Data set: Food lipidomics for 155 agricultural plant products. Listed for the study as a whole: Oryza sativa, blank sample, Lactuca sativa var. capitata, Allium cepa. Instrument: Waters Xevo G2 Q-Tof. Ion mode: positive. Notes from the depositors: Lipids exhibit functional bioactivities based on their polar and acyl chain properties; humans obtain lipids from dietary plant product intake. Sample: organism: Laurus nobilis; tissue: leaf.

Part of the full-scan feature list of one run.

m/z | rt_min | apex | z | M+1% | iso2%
678.6032 | 7.31 | 8.7e2 | - | - | -
1043.9032 | 7.31 | 6.0e2 | - | - | -
427.3792 | 7.31 | 6.0e2 | - | - | -
1003.8392 | 7.32 | 1.6e3 | 1 | 67 | -
982.8145 | 7.32 | 9.2e2 | - | - | -
973.8594 | 7.32 | 8.5e2 | - | - | -
887.6365 | 7.32 | 4.0e2 | - | - | -
695.6037 | 7.34 | 1.0e3 | 1 | 52 | -
937.7610 | 7.34 | 7.1e2 | 1 | 43 | -
870.7190 | 7.34 | 5.0e2 | - | - | -
959.8555 | 7.34 | 5.0e2 | - | - | -
525.5533 | 7.34 | 4.4e2 | - | - | -
858.7600 | 7.35 | 1.4e3 | 1 | 67 | -
758.7086 | 7.35 | 1.0e3 | - | - | -
983.7995 | 7.35 | 8.0e2 | - | - | -
936.7612 | 7.35 | 5.2e2 | - | - | -
899.7836 | 7.35 | 4.8e2 | - | - | -
301.2162 | 7.35 | 4.3e2 | - | - | -
464.5130 | 7.36 | 1.9e3 | - | - | -
507.5477 | 7.36 | 1.4e3 | - | - | -
904.7269 | 7.36 | 1.4e3 | - | - | -
688.6501 | 7.36 | 1.0e3 | - | - | -
482.5256 | 7.36 | 8.6e2 | - | - | -
1008.8497 | 7.36 | 6.5e2 | - | - | -
1027.8886 | 7.36 | 4.7e2 | - | - | -
1067.9490 | 7.36 | 3.9e2 | - | - | -
677.5932 | 7.37 | 1.7e3 | - | - | -
828.7014 | 7.37 | 1.3e3 | 1 | 54 | -
798.7056 | 7.37 | 1.2e3 | 1 | 72 | -
710.6683 | 7.37 | 1.1e3 | - | - | -
987.8874 | 7.37 | 5.5e2 | - | - | -
980.8005 | 7.38 | 1.1e3 | - | - | -
1028.8964 | 7.38 | 6.6e2 | - | - | -
1022.8261 | 7.42 | 2.7e3 | 1 | 79 | -
948.7661 | 7.42 | 1.6e3 | - | - | -
914.6676 | 7.42 | 1.3e3 | - | - | -
790.6978 | 7.42 | 9.3e2 | 1 | 60 | -
968.8089 | 7.42 | 8.5e2 | - | - | -
111.0910 | 7.42 | 6.4e2 | - | - | -
922.7885 | 7.42 | 4.7e2 | - | - | -
545.5042 | 7.45 | 2.5e3 | - | - | -
257.2255 | 7.45 | 2.4e3 | - | - | -
899.6930 | 7.45 | 2.2e3 | - | - | -
816.7000 | 7.45 | 2.0e3 | - | - | -
667.6149 | 7.45 | 1.9e3 | - | - | -
449.4168 | 7.45 | 1.5e3 | - | - | -
137.1318 | 7.45 | 1.5e3 | - | - | -
967.7829 | 7.45 | 9.0e2 | - | - | -
974.8718 | 7.45 | 8.9e2 | - | - | -
151.1216 | 7.45 | 5.2e2 | - | - | -
712.4978 | 7.45 | 4.2e2 | - | - | -
121.1014 | 7.49 | 2.3e3 | - | - | -
135.1172 | 7.49 | 2.2e3 | - | - | -
245.2262 | 7.49 | 2.2e3 | - | - | -
285.2563 | 7.49 | 2.2e3 | - | - | -
827.7832 | 7.49 | 2.1e3 | - | - | -
812.7538 | 7.49 | 2.1e3 | - | - | -
799.7392 | 7.49 | 1.9e3 | - | - | -
271.2380 | 7.49 | 1.6e3 | - | - | -
229.1936 | 7.49 | 1.5e3 | - | - | -
640.5949 | 7.49 | 1.4e3 | - | - | -
161.1335 | 7.49 | 1.3e3 | - | - | -
175.1475 | 7.49 | 1.3e3 | - | - | -
109.1012 | 7.49 | 1.3e3 | - | - | -
543.4855 | 7.49 | 1.3e3 | - | - | -
123.1173 | 7.49 | 1.2e3 | - | - | -
893.5382 | 7.49 | 1.0e3 | - | - | -
544.4927 | 7.49 | 9.4e2 | - | - | -
691.5089 | 7.49 | 7.8e2 | - | - | -
1026.9113 | 7.49 | 7.6e2 | - | - | -
397.3784 | 7.49 | 3.9e2 | - | - | -
189.1645 | 7.52 | 2.2e3 | - | - | -
692.5197 | 7.52 | 5.7e2 | - | - | -
1050.8729 | 7.56 | 2.2e3 | 1 | 48 | -
834.7622 | 7.56 | 2.1e3 | - | - | -
612.5663 | 7.56 | 9.8e2 | - | - | -
714.5194 | 7.56 | 7.5e2 | - | - | -
1049.8564 | 7.59 | 2.5e3 | - | - | -
746.6640 | 7.59 | 2.4e3 | - | - | -
1065.9081 | 7.59 | 1.8e3 | - | - | -
553.4406 | 7.63 | 2.1e3 | - | - | -
1064.8885 | 7.63 | 1.8e3 | - | - | -
764.6683 | 7.63 | 1.7e3 | - | - | -
444.3714 | 7.63 | 1.3e3 | - | - | -
655.6207 | 7.63 | 9.9e2 | - | - | -
427.3759 | 7.63 | 4.3e2 | - | - | -
871.5804 | 7.67 | 2.4e3 | 1 | 57 | -
998.8485 | 7.67 | 2.2e3 | 1 | 64 | -
1027.9194 | 7.67 | 7.7e2 | - | - | -
1002.8919 | 7.67 | 4.7e2 | - | - | -
970.7935 | 7.67 | 4.6e2 | - | - | -
894.5479 | 7.70 | 1.6e3 | - | - | -
1066.9177 | 7.70 | 9.9e2 | 1 | 56 | -
1001.9105 | 7.70 | 6.1e2 | - | - | -
832.7296 | 7.74 | 2.4e3 | - | - | -
1024.8510 | 7.74 | 2.1e3 | 1 | 73 | -
951.7982 | 7.74 | 1.1e3 | - | - | -
1052.8713 | 7.77 | 2.6e3 | 1 | 79 | -
149.0213 | 7.77 | 9.8e2 | - | - | -
129.1018 | 7.77 | 4.8e2 | - | - | -
691.4981 | 7.77 | 4.7e2 | - | - | -
1068.9297 | 7.81 | 5.8e2 | - | - | -
1070.9360 | 7.81 | 5.6e2 | - | - | -
217.1930 | 7.84 | 2.6e3 | - | - | -
191.1763 | 7.84 | 2.2e3 | - | - | -
163.1474 | 7.84 | 2.2e3 | - | - | -
205.1939 | 7.84 | 2.1e3 | - | - | -
259.2407 | 7.84 | 2.0e3 | - | - | -
327.3033 | 7.84 | 1.7e3 | - | - | -
231.2097 | 7.84 | 1.5e3 | - | - | -
395.3661 | 7.84 | 1.3e3 | - | - | -
175.1459 | 7.84 | 9.2e2 | - | - | -
187.1459 | 7.84 | 6.1e2 | - | - | -
765.6237 | 7.88 | 1.0e3 | - | - | -
1055.9594 | 7.88 | 9.8e2 | - | - | -
763.6692 | 7.92 | 2.3e3 | - | - | -
1002.8345 | 7.92 | 1.9e3 | - | - | -
611.5579 | 7.92 | 1.7e3 | - | - | -
955.8377 | 7.92 | 1.2e3 | - | - | -
1079.9300 | 7.92 | 8.6e2 | - | - | -
1049.8748 | 7.92 | 7.9e2 | - | - | -
1051.8900 | 7.92 | 5.5e2 | - | - | -
1054.9746 | 7.92 | 5.4e2 | - | - | -
1062.8731 | 7.95 | 2.0e3 | - | - | -
875.8078 | 7.95 | 1.7e3 | - | - | -
1003.8565 | 7.95 | 8.2e2 | - | - | -
1026.9027 | 7.95 | 7.7e2 | - | - | -
1013.8626 | 7.99 | 2.0e3 | - | - | -
1077.8966 | 7.99 | 1.3e3 | 1 | 105 | -
952.8194 | 7.99 | 1.2e3 | - | - | -
1079.8797 | 7.99 | 6.4e2 | - | - | -
1067.9255 | 7.99 | 5.6e2 | - | - | -
874.8317 | 7.99 | 4.6e2 | - | - | -
171.1476 | 7.99 | 4.6e2 | - | - | -
1063.8826 | 8.02 | 2.3e3 | - | - | -
902.7271 | 8.02 | 2.1e3 | - | - | -
690.5023 | 8.02 | 1.3e3 | 1 | 57 | -
1029.9453 | 8.02 | 6.4e2 | - | - | -
1030.8844 | 8.02 | 5.2e2 | - | - | -
1008.8578 | 8.05 | 1.9e3 | - | - | -
853.7082 | 8.05 | 1.7e3 | - | - | -
861.7541 | 8.05 | 1.1e3 | - | - | -
956.8522 | 8.05 | 1.0e3 | - | - | -
688.4807 | 8.05 | 9.6e2 | - | - | -
1027.8903 | 8.05 | 4.7e2 | - | - | -
575.5040 | 8.05 | 4.2e2 | - | - | -
782.7174 | 8.09 | 2.4e3 | - | - | -
853.6610 | 8.09 | 1.1e3 | - | - | -
149.1305 | 8.09 | 1.1e3 | - | - | -
177.1635 | 8.09 | 9.6e2 | - | - | -
1030.9353 | 8.09 | 7.3e2 | - | - | -
684.6286 | 8.13 | 2.5e3 | - | - | -
824.7535 | 8.13 | 2.1e3 | - | - | -
808.7352 | 8.13 | 1.1e3 | 1 | 77 | -
147.9305 | 8.13 | 1.0e3 | - | - | -
927.7584 | 8.13 | 9.7e2 | - | - | -
908.8287 | 8.13 | 8.4e2 | - | - | -
954.8536 | 8.13 | 8.1e2 | 1 | 81 | -
868.7248 | 8.13 | 4.9e2 | - | - | -
573.4934 | 8.13 | 3.9e2 | - | - | -
794.7143 | 8.16 | 1.3e3 | - | - | -
946.6913 | 8.16 | 9.5e2 | - | - | -
870.7606 | 8.16 | 8.0e2 | - | - | -
391.2950 | 8.16 | 6.6e2 | - | - | -
871.5430 | 8.16 | 6.3e2 | - | - | -
890.7078 | 8.16 | 4.3e2 | - | - | -
1048.9036 | 8.19 | 2.3e3 | - | - | -
962.8308 | 8.19 | 2.2e3 | 1 | 91 | 72
890.7868 | 8.19 | 1.3e3 | - | - | -
860.7760 | 8.19 | 1.2e3 | - | - | -
747.6036 | 8.19 | 9.1e2 | - | - | -
977.8510 | 8.19 | 8.4e2 | - | - | -
1054.9193 | 8.19 | 7.9e2 | - | - | -
927.8057 | 8.19 | 7.6e2 | - | - | -
958.8551 | 8.19 | 7.5e2 | - | - | -
919.8213 | 8.19 | 6.9e2 | - | - | -
1040.8763 | 8.19 | 5.5e2 | - | - | -
993.8712 | 8.19 | 5.4e2 | - | - | -
714.5038 | 8.19 | 5.3e2 | - | - | -
1542.1853 | 8.19 | 3.8e2 | - | - | -
917.8209 | 8.22 | 1.5e3 | - | - | -
169.1326 | 8.22 | 9.6e2 | - | - | -
965.8396 | 8.22 | 8.9e2 | - | - | -
764.6789 | 8.22 | 6.5e2 | - | - | -
893.5240 | 8.22 | 4.8e2 | - | - | -
949.8115 | 8.22 | 4.5e2 | - | - | -
772.7152 | 8.25 | 1.7e3 | - | - | -
1050.8974 | 8.25 | 1.1e3 | 1 | 78 | -
745.5754 | 8.25 | 8.0e2 | - | - | -
190.9575 | 8.25 | 7.8e2 | - | - | -
813.7292 | 8.25 | 6.8e2 | - | - | -
1004.8846 | 8.25 | 5.4e2 | - | - | -
1002.8539 | 8.28 | 1.2e3 | - | - | -
149.9315 | 8.28 | 9.4e2 | - | - | -
960.8206 | 8.28 | 9.4e2 | - | - | -
980.8096 | 8.28 | 6.4e2 | - | - | -
959.8328 | 8.28 | 6.0e2 | - | - | -
958.8702 | 8.28 | 5.2e2 | - | - | -
712.4989 | 8.28 | 4.5e2 | - | - | -
722.6786 | 8.32 | 2.0e3 | - | - | -
